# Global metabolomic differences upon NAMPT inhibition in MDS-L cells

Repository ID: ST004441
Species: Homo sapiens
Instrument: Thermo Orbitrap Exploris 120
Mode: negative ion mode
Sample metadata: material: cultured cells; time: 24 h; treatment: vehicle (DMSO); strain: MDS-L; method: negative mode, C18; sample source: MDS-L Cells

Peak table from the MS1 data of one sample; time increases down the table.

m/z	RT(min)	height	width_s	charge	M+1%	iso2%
257.139	1.80	3.6e5	2	1	13	-
236.096	1.80	2.7e5	1	-	-	-
269.140	1.80	2.2e5	3	-	-	-
234.064	1.80	1.0e5	1	-	-	-
441.213	1.80	5.7e4	3	-	-	-
357.107	1.80	5.7e4	1	-	-	-
443.229	1.80	5.7e4	3	-	-	-
295.155	1.80	5.3e4	6	-	-	-
205.072	1.80	5.1e4	1	-	-	-
411.166	1.80	4.8e4	2	-	-	-
416.156	1.80	4.8e4	2	-	-	-
471.224	1.80	4.7e4	4	-	-	-
425.218	1.80	4.6e4	3	-	-	-
402.141	1.80	4.6e4	2	-	-	-
99.009	1.80	4.5e4	46	-	-	-
381.192	1.80	4.4e4	3	-	-	-
409.187	1.80	4.1e4	2	-	-	-
501.234	1.80	3.6e4	3	-	-	-
418.135	1.80	3.4e4	3	-	-	-
301.166	1.81	2.9e5	2	-	-	-
398.266	1.81	2.1e5	1	-	-	-
384.250	1.81	1.7e5	2	-	-	-
283.155	1.81	1.7e5	5	-	-	-
401.241	1.81	1.6e5	2	-	-	-
355.110	1.81	1.3e5	2	-	-	-
319.133	1.81	1.1e5	2	-	-	-
247.072	1.81	1.1e5	1	-	-	-
325.166	1.81	1.1e5	5	-	-	-
413.218	1.81	8.0e4	4	-	-	-
301.202	1.81	7.2e4	3	-	-	-
483.152	1.81	7.2e4	1	-	-	-
411.202	1.81	6.8e4	8	-	-	-
338.245	1.81	6.1e4	1	-	-	-
383.208	1.81	5.9e4	6	-	-	-
439.197	1.81	5.7e4	2	-	-	-
237.113	1.81	5.0e4	5	-	-	-
373.223	1.81	4.9e4	4	-	-	-
545.260	1.81	4.7e4	1	-	-	-
249.078	1.81	3.5e5	2	2	32	-
497.168	1.81	3.4e5	2	1	29	-
173.118	1.81	3.3e5	3	-	-	-
514.325	1.81	2.6e5	2	1	26	-
511.350	1.81	2.5e5	2	1	29	-
245.139	1.81	2.4e5	2	-	-	-
273.134	1.81	2.0e5	9	-	-	-
569.265	1.81	1.9e5	2	-	-	-
299.186	1.81	1.6e5	2	-	-	-
519.149	1.81	9.3e4	2	-	-	-
193.087	1.81	7.9e4	10	-	-	-
217.108	1.81	7.7e4	5	-	-	-
337.106	1.81	7.0e4	4	-	-	-
381.132	1.81	6.7e4	3	-	-	-
399.239	1.81	4.7e4	3	-	-	-
367.176	1.81	4.6e4	5	-	-	-
293.139	1.81	4.1e4	1	-	-	-
386.146	1.81	3.3e4	1	-	-	-
600.390	1.82	3.8e5	2	-	-	-
273.127	1.82	2.1e5	2	-	-	-
301.121	1.82	1.8e5	2	1	27	-
624.434	1.82	1.2e5	1	-	-	-
713.474	1.82	1.2e5	2	1	47	-
497.335	1.82	1.2e5	1	-	-	-
602.386	1.82	1.1e5	2	-	-	-
627.409	1.82	1.1e5	2	-	-	-
285.126	1.82	9.9e4	2	-	-	-
323.090	1.82	9.9e4	3	-	-	-
289.166	1.82	9.7e4	2	-	-	-
122.025	1.82	7.8e4	2	-	-	-
339.181	1.82	6.9e4	7	-	-	-
355.213	1.82	6.8e4	7	-	-	-
333.192	1.82	6.1e4	8	-	-	-
333.119	1.82	6.1e4	3	-	-	-
453.212	1.82	5.5e4	2	-	-	-
432.188	1.82	4.1e4	3	-	-	-
404.156	1.82	4.1e4	2	-	-	-
369.132	1.82	3.6e4	2	-	-	-
287.114	1.82	2.6e5	5	1	17	-
303.145	1.82	1.9e5	4	-	-	-
180.056	1.82	1.2e5	2	-	-	-
157.069	1.82	1.1e5	4	-	-	-
163.043	1.82	8.0e4	2	-	-	-
163.025	1.82	7.5e4	1	-	-	-
281.143	1.82	6.7e4	2	-	-	-
207.103	1.82	6.2e4	3	-	-	-
269.085	1.82	5.6e4	1	-	-	-
397.223	1.82	5.4e4	3	-	-	-
219.088	1.82	5.3e4	2	-	-	-
427.234	1.82	5.2e4	7	-	-	-
235.101	1.82	5.2e4	4	-	-	-
737.519	1.82	5.0e4	1	-	-	-
245.176	1.82	4.9e4	4	-	-	-
430.172	1.82	4.6e4	2	-	-	-
360.166	1.82	4.5e4	2	-	-	-
345.155	1.83	3.6e5	5	1	18	-
115.076	1.83	3.0e5	2	-	-	-
227.129	1.83	2.5e5	4	-	-	-
89.024	1.83	1.9e5	21	-	-	-
333.156	1.83	1.5e5	6	-	-	-
279.127	1.83	1.4e5	2	-	-	-
319.140	1.83	1.3e5	5	-	-	-
262.096	1.83	1.2e5	2	-	-	-
162.046	1.83	1.2e5	2	-	-	-
259.119	1.83	1.1e5	7	-	-	-
227.093	1.83	1.1e5	9	-	-	-
199.098	1.83	9.3e4	5	-	-	-
498.289	1.83	8.3e4	1	-	-	-
448.307	1.83	7.7e4	1	-	-	-
321.111	1.83	7.1e4	5	-	-	-
641.091	1.83	6.6e4	25	-	-	-
461.239	1.83	5.3e4	4	-	-	-
385.223	1.83	5.0e4	4	-	-	-
111.009	1.83	4.8e4	9	-	-	-
439.174	1.83	3.3e4	2	-	-	-
273.098	1.83	1.5e5	5	-	-	-
392.156	1.83	6.1e4	2	-	-	-
207.051	1.83	5.6e4	2	-	-	-
353.197	1.83	5.2e4	2	-	-	-
129.976	1.83	4.7e4	2	-	-	-
173.082	1.83	4.6e4	9	-	-	-
97.030	1.83	4.4e4	4	-	-	-
125.024	1.83	3.7e4	2	-	-	-
217.072	1.83	3.5e4	5	-	-	-
362.970	1.83	3.8e5	2	-	-	-
87.009	1.83	2.5e5	7	-	-	-
375.166	1.83	1.8e5	5	-	-	-
343.176	1.83	1.5e5	15	-	-	-
249.153	1.83	1.4e5	1	-	-	-
389.218	1.83	1.3e5	2	-	-	-
269.103	1.83	1.2e5	6	-	-	-
305.124	1.83	1.1e5	4	-	-	-
303.109	1.83	9.8e4	6	-	-	-
381.048	1.83	9.6e4	5	-	-	-
213.077	1.83	8.9e4	8	-	-	-
211.061	1.83	8.4e4	4	-	-	-
197.118	1.83	8.3e4	4	-	-	-
380.051	1.83	6.2e4	4	-	-	-
134.035	1.83	4.7e4	3	-	-	-
258.106	1.83	4.7e4	3	-	-	-
335.090	1.83	4.6e4	3	-	-	-
199.061	1.83	4.5e4	2	-	-	-
327.109	1.83	3.8e4	1	-	-	-
573.292	1.83	3.3e4	1	-	-	-
365.137	1.84	2.3e5	3	1	24	27
389.182	1.84	1.9e5	7	-	-	-
289.129	1.84	1.6e5	5	-	-	-
175.080	1.84	1.5e5	4	-	-	-
332.143	1.84	1.2e5	3	-	-	-
355.029	1.84	1.1e5	4	-	-	-
343.125	1.84	9.3e4	5	-	-	-
303.181	1.84	9.3e4	3	-	-	-
325.148	1.84	7.6e4	2	-	-	-
169.051	1.84	7.4e4	4	-	-	-
209.082	1.84	7.3e4	3	-	-	-
367.032	1.84	6.6e4	5	-	-	-
345.119	1.84	6.4e4	6	-	-	-
437.158	1.84	5.8e4	4	-	-	-
223.101	1.84	5.5e4	4	-	-	-
317.124	1.84	4.0e5	4	1	19	-
185.082	1.84	3.1e5	4	-	-	-
300.044	1.84	2.5e5	4	1	21	-
307.095	1.84	1.7e5	3	-	-	-
363.166	1.84	1.5e5	2	-	-	-
377.182	1.84	1.5e5	2	-	-	-
115.040	1.84	1.4e5	28	-	-	-
359.135	1.84	1.3e5	5	-	-	-
315.109	1.84	1.1e5	5	-	-	-
297.171	1.84	1.1e5	6	-	-	-
379.117	1.84	1.1e5	5	-	-	-
363.060	1.84	1.1e5	2	-	-	-
113.024	1.84	1.0e5	19	-	-	-
225.113	1.84	9.8e4	12	-	-	-
197.082	1.84	9.4e4	5	-	-	-
313.202	1.84	7.5e4	3	-	-	-
183.066	1.84	6.9e4	13	-	-	-
433.208	1.84	6.5e4	11	-	-	-
128.961	1.84	6.3e4	59	-	-	-
259.082	1.84	5.8e4	6	-	-	-
263.060	1.84	5.7e4	4	-	-	-
405.177	1.84	4.2e4	5	-	-	-
142.051	1.84	3.6e4	2	-	-	-
353.032	1.85	3.0e5	4	-	-	-
175.062	1.85	1.6e5	2	-	-	-
423.179	1.85	1.6e5	2	-	-	-
281.088	1.85	1.3e5	5	-	-	-
267.160	1.85	1.1e5	3	-	-	-
356.016	1.85	1.0e5	5	-	-	-
347.135	1.85	9.3e4	6	-	-	-
587.307	1.85	8.3e4	2	-	-	-
124.040	1.85	7.9e4	10	-	-	-
403.161	1.85	7.8e4	7	-	-	-
389.145	1.85	7.8e4	6	-	-	-
407.148	1.85	6.4e4	7	-	-	-
377.076	1.85	6.4e4	4	-	-	-
297.098	1.85	6.2e4	2	-	-	-
291.145	1.85	5.8e4	5	-	-	-
427.219	1.85	5.5e4	1	-	-	-
309.093	1.85	5.4e4	3	-	-	-
259.155	1.85	3.1e5	2	-	-	-
315.137	1.85	2.1e5	1	-	-	-
377.022	1.85	2.0e5	4	-	-	-
331.176	1.85	1.8e5	6	-	-	-
271.155	1.85	1.7e5	5	-	-	-
353.137	1.85	1.3e5	2	-	-	-
93.001	1.85	9.8e4	5	-	-	-
265.142	1.85	8.6e4	2	-	-	-
222.067	1.85	8.5e4	5	-	-	-
293.080	1.85	7.0e4	4	-	-	-
223.064	1.85	6.4e4	6	-	-	-
136.863	1.85	5.0e4	1	-	-	-
261.153	1.85	4.0e4	2	-	-	-
367.153	1.85	4.0e4	4	-	-	-
310.164	1.86	3.9e5	1	-	-	-
324.179	1.86	3.7e5	1	-	-	-
241.108	1.86	3.5e5	3	-	-	-
257.103	1.86	3.4e5	5	-	-	-
387.202	1.86	3.1e5	3	1	27	-
201.113	1.86	2.9e5	2	-	-	-
327.164	1.86	1.9e5	2	-	-	-
278.153	1.86	1.9e5	2	-	-	-
403.234	1.86	1.6e5	2	-	-	-
300.135	1.86	1.3e5	2	-	-	-
361.150	1.86	1.2e5	5	-	-	-
269.176	1.86	1.1e5	3	-	-	-
195.103	1.86	1.0e5	5	-	-	-
351.121	1.86	8.8e4	5	-	-	-
302.132	1.86	8.4e4	2	-	-	-
251.129	1.86	7.7e4	2	-	-	-
151.076	1.86	6.0e4	5	-	-	-
450.198	1.86	5.7e4	2	-	-	-
375.130	1.86	4.6e4	3	-	-	-
247.119	1.86	4.5e4	2	-	-	-
141.056	1.86	4.1e4	4	-	-	-
343.140	1.86	2.7e5	5	1	34	-
297.134	1.86	2.5e5	5	-	-	-
209.155	1.86	2.3e5	1	-	-	-
155.071	1.86	1.9e5	10	-	-	-
339.003	1.86	1.6e5	5	-	-	-
329.197	1.86	1.4e5	2	-	-	-
273.171	1.86	1.3e5	4	-	-	-
305.161	1.86	1.3e5	6	-	-	-
319.176	1.86	1.1e5	5	-	-	-
355.019	1.86	1.1e5	5	-	-	-
163.076	1.86	1.0e5	2	-	-	-
225.150	1.86	9.7e4	3	-	-	-
493.230	1.86	9.1e4	1	-	-	-
572.211	1.86	8.8e4	1	-	-	-
339.164	1.86	8.7e4	2	-	-	-
181.087	1.86	8.5e4	6	-	-	-
445.138	1.86	8.4e4	5	-	-	-
254.176	1.86	7.2e4	1	-	-	-
437.195	1.86	5.8e4	3	-	-	-
409.163	1.86	5.5e4	5	-	-	-
129.019	1.86	5.3e4	4	-	-	-
459.187	1.86	5.1e4	4	-	-	-
357.228	1.86	4.9e4	5	-	-	-
469.244	1.86	4.9e4	3	-	-	-
139.076	1.86	4.8e4	5	-	-	-
137.061	1.86	4.6e4	3	-	-	-
327.109	1.86	4.6e4	3	-	-	-
191.056	1.86	4.2e4	3	-	-	-
451.174	1.86	4.2e4	2	-	-	-
335.127	1.86	4.2e4	2	-	-	-
276.054	1.87	3.9e5	5	1	19	27
302.073	1.87	2.9e5	5	-	-	-
267.073	1.87	1.9e5	5	-	-	-
122.025	1.87	8.8e4	3	-	-	-
391.197	1.87	8.8e4	5	-	-	-
481.221	1.87	8.7e4	2	-	-	-
349.106	1.87	7.4e4	4	-	-	-
358.159	1.87	6.2e4	4	-	-	-
212.093	1.87	5.8e4	2	-	-	-
130.087	1.87	4.7e4	4	-	-	-
241.145	1.87	3.8e5	3	-	-	-
321.081	1.87	3.0e5	5	-	-	-
375.202	1.87	1.8e5	3	-	-	-
401.182	1.87	1.6e5	6	-	-	-
135.045	1.87	1.4e5	2	-	-	-
601.323	1.87	1.2e5	2	-	-	-
445.245	1.87	1.2e5	4	-	-	-
459.260	1.87	8.9e4	2	-	-	-
353.161	1.87	8.2e4	8	-	-	-
131.035	1.87	8.1e4	19	-	-	-
487.255	1.87	7.2e4	8	-	-	-
333.111	1.87	6.2e4	5	-	-	-
76.969	1.87	6.2e4	4	-	-	-
143.021	1.87	5.5e4	4	-	-	-
393.169	1.87	4.4e4	3	-	-	-
199.134	1.87	3.5e5	5	-	-	-
121.030	1.87	2.4e5	9	-	-	-
444.141	1.87	1.3e5	4	-	-	-
307.065	1.87	9.7e4	5	-	-	-
167.071	1.87	7.2e4	14	-	-	-
142.975	1.87	6.6e4	12	-	-	-
353.179	1.87	5.8e4	1	-	-	-
249.113	1.87	5.7e4	2	-	-	-
311.186	1.87	5.7e4	6	-	-	-
282.083	1.87	5.1e4	4	-	-	-
401.145	1.87	5.0e4	2	-	-	-
421.163	1.87	4.9e4	6	-	-	-
215.092	1.88	2.2e5	4	-	-	-
387.166	1.88	1.8e5	7	-	-	-
283.119	1.88	1.4e5	7	-	-	-
294.083	1.88	8.4e4	5	-	-	-
338.060	1.88	7.7e4	9	-	-	-
405.213	1.88	6.4e4	8	-	-	-
143.035	1.88	5.9e4	2	-	-	-
357.014	1.88	5.5e4	5	-	-	-
411.179	1.88	4.9e4	2	-	-	-
185.043	1.88	4.7e4	5	-	-	-
195.066	1.88	4.3e4	3	-	-	-
317.197	1.88	2.6e5	2	1	20	-
357.155	1.88	2.2e5	8	-	-	-
278.051	1.88	1.6e5	4	-	-	-
347.171	1.88	1.5e5	8	-	-	-
99.045	1.88	1.4e5	10	-	-	-
341.179	1.88	1.3e5	3	-	-	-
211.134	1.88	1.3e5	3	-	-	-
295.137	1.88	8.0e4	2	-	-	-
393.132	1.88	5.5e4	2	-	-	-
298.138	1.88	5.1e4	4	-	-	-
313.129	1.89	2.3e5	7	-	-	-
135.045	1.89	1.8e5	1	-	-	-
329.124	1.89	1.5e5	8	-	-	-
253.093	1.89	1.4e5	9	-	-	-
279.048	1.89	1.1e5	5	-	-	-
113.061	1.89	1.1e5	7	-	-	-
267.124	1.89	1.0e5	11	-	-	-
146.025	1.89	1.0e5	5	-	-	-
177.092	1.89	9.2e4	3	-	-	-
308.099	1.89	8.8e4	5	-	-	-
309.171	1.89	8.5e4	3	-	-	-
385.150	1.89	8.0e4	11	-	-	-
441.214	1.89	7.0e4	3	-	-	-
360.065	1.89	6.2e4	2	-	-	-
111.045	1.89	6.2e4	8	-	-	-
419.192	1.89	6.0e4	8	-	-	-
395.192	1.89	4.6e4	2	-	-	-
359.171	1.89	2.6e5	6	1	20	-
301.129	1.89	2.6e5	8	-	-	-
343.212	1.89	1.9e5	3	-	-	-
102.957	1.89	1.9e5	11	-	-	-
295.119	1.89	1.8e5	4	-	-	-
392.977	1.89	1.6e5	2	-	-	-
417.177	1.89	1.1e5	6	-	-	-
225.077	1.89	1.1e5	6	-	-	-
283.137	1.89	9.9e4	2	-	-	-
433.244	1.89	8.4e4	3	-	-	-
73.030	1.89	8.3e4	65	-	-	-
209.004	1.89	8.0e4	10	-	-	-
341.124	1.89	7.2e4	9	-	-	-
305.032	1.89	6.3e4	5	-	-	-
415.161	1.89	5.6e4	8	-	-	-
379.197	1.89	5.4e4	4	-	-	-
311.113	1.89	5.3e4	3	-	-	-
194.989	1.89	5.2e4	4	-	-	-
322.114	1.89	5.1e4	3	-	-	-
503.286	1.89	4.6e4	2	-	-	-
211.929	1.89	4.1e4	5	-	-	-
501.234	1.89	3.4e4	2	-	-	-
256.192	1.90	1.9e5	1	-	-	-
345.050	1.90	1.7e5	9	-	-	-
371.171	1.90	1.5e5	11	-	-	-
341.161	1.90	1.2e5	12	-	-	-
401.302	1.90	1.0e5	5	-	-	-
476.979	1.90	9.1e4	1	-	-	-
445.208	1.90	9.0e4	8	-	-	-
554.346	1.90	8.2e4	6	-	-	-
151.040	1.90	8.0e4	4	-	-	-
145.051	1.90	7.9e4	14	-	-	-
157.051	1.90	7.2e4	7	-	-	-
141.092	1.90	6.1e4	2	-	-	-
153.056	1.90	5.7e4	8	-	-	-
291.008	1.90	4.7e4	6	-	-	-
315.145	1.90	3.8e5	7	1	21	-
329.233	1.90	3.3e5	2	1	19	-
373.187	1.90	2.3e5	6	-	-	-
435.202	1.90	1.0e5	2	-	-	-
277.184	1.90	9.4e4	2	-	-	-
371.136	1.90	8.3e4	5	-	-	-
363.202	1.90	7.9e4	5	-	-	-
327.218	1.90	7.9e4	6	-	-	-
349.142	1.90	7.4e4	3	-	-	-
375.239	1.90	7.0e4	2	-	-	-
287.223	1.90	6.6e4	4	-	-	-
314.133	1.90	5.3e4	3	-	-	-
253.108	1.91	1.5e5	8	-	-	-
255.160	1.91	1.4e5	7	-	-	-
307.159	1.91	9.7e4	2	-	-	-
355.195	1.91	6.3e4	3	-	-	-
283.191	1.91	5.8e4	4	-	-	-
223.098	1.91	4.8e4	6	-	-	-
210.931	1.91	4.1e4	5	-	-	-
225.062	1.91	1.8e5	2	-	-	-
309.153	1.91	1.7e5	2	-	-	-
431.192	1.91	1.6e5	4	-	-	-
365.140	1.91	1.5e5	2	-	-	-
355.112	1.91	1.0e5	1	-	-	-
323.107	1.91	8.5e4	1	-	-	-
364.125	1.91	5.9e4	7	-	-	-
270.207	1.91	5.1e4	2	-	-	-
